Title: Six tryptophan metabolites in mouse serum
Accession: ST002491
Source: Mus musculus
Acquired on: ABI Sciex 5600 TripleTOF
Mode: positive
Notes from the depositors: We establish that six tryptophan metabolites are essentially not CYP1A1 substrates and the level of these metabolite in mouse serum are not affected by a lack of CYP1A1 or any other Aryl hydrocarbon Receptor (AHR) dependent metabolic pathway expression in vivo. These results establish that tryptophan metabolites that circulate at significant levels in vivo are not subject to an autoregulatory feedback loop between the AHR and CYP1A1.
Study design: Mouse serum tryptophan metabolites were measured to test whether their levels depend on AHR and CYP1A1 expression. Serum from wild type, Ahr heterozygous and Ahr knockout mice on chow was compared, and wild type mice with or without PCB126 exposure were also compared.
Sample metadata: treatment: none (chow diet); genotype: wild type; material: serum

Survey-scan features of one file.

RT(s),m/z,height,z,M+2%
1085,754.5438,3.8e3,-,-
1085,755.5839,3.0e3,-,-
1085,805.0203,2.9e3,-,-
1085,782.6540,2.8e3,-,-
1085,225.1849,2.4e3,-,-
1085,808.6361,2.4e3,-,-
1088,331.2628,2.3e4,-,-
1088,890.7629,1.1e4,-,-
1088,790.5551,8.6e3,1,97
1088,865.5202,4.9e3,-,-
1088,812.5401,4.1e3,-,-
1088,896.5397,3.9e3,1,-
1088,795.5676,3.3e3,-,-
1088,866.5790,3.2e3,-,-
1088,918.0871,3.1e3,-,-
1088,800.5151,2.4e3,-,-
1088,387.1819,2.4e3,-,-
1090,816.5572,5.3e3,1,-
1090,804.0046,5.1e3,-,-
1093,810.5815,7.5e3,1,-
1093,804.0216,5.9e3,-,-
1093,357.3010,3.1e3,-,-
1093,773.5523,2.8e3,-,-
1096,794.5639,5.4e3,-,-
1096,772.5418,2.4e3,-,-
1098,846.5428,3.2e3,1,-
1098,770.5615,3.2e3,-,-
1098,928.4681,2.7e3,-,-
1101,891.8182,4.9e3,-,-
1101,423.2636,2.6e3,-,-
1103,816.5447,5.5e3,-,-
1103,823.0359,2.6e3,-,-
1103,813.5364,2.6e3,-,-
1103,818.0599,2.5e3,-,-
1106,835.0291,4.6e3,-,-
1106,457.3499,2.4e3,-,-
1109,552.4013,3.5e4,1,-
1109,431.7484,5.0e3,-,-
1109,804.9955,3.4e3,-,-
1109,803.6037,2.6e3,-,-
1109,457.3461,2.5e3,-,-
1111,432.7479,3.8e3,2,-
1111,574.3807,2.6e3,-,-
1114,478.3289,5.5e3,-,-
1114,835.5264,3.4e3,2,-
1114,790.6767,3.4e3,1,-
1114,430.7478,3.2e3,-,-
1116,803.9960,2.9e3,-,-
1116,432.2497,2.7e3,-,-
1119,806.0579,3.5e3,-,-
1119,800.5757,3.2e3,1,-
1119,814.5444,2.4e3,-,-
1122,834.5302,3.7e3,1,53
1124,822.5277,3.8e3,1,35
1124,731.5399,3.6e3,-,-
1124,835.5854,3.4e3,-,-
1124,803.5386,3.0e3,-,-
1124,502.3275,2.6e3,-,-
1129,357.2994,2.3e4,1,-
1129,339.2891,6.9e3,1,-
1129,706.5364,3.2e3,-,-
1129,609.8951,3.0e3,-,-
1129,379.2825,2.9e3,-,-
1129,865.5285,2.6e3,-,-
1129,835.0358,2.4e3,2,-
1132,825.5391,2.8e3,-,-
1132,707.5420,2.6e3,-,-
1132,419.7478,2.5e3,-,-
1134,578.4171,5.8e3,1,-
1137,733.5539,4.3e3,1,-
1137,793.5541,4.3e3,-,-
1137,817.5593,3.6e3,-,-
1137,818.5731,2.9e3,-,-
1137,815.5485,2.6e3,-,-
1140,408.3078,1.7e4,1,-
1140,228.1956,6.3e3,-,-
1140,226.1804,5.7e3,-,-
1140,730.5365,5.2e3,-,-
1140,422.7611,5.1e3,2,-
1140,431.3844,4.6e3,-,-
1140,878.5672,3.5e3,1,-
1140,706.5411,2.5e3,-,-
1142,782.5679,2.6e5,1,12
1142,768.5511,5.3e3,1,-
1142,791.6862,3.8e3,-,-
1142,729.5875,3.7e3,1,45
1142,816.5502,3.5e3,2,-
1142,856.5767,3.2e3,-,-
1142,770.5653,3.2e3,-,-
1142,804.0150,3.0e3,-,-
1145,764.5214,7.7e3,1,34
1145,896.5420,2.9e3,-,-
1145,703.5758,2.8e3,1,60
1145,818.0629,2.6e3,-,-
1145,929.4829,2.4e3,-,-
1150,331.2616,2.5e3,-,-
1150,410.7618,2.5e3,2,-
1150,791.5462,2.4e3,-,-
1153,307.2634,3.7e3,1,-
1153,603.2903,2.4e3,1,12
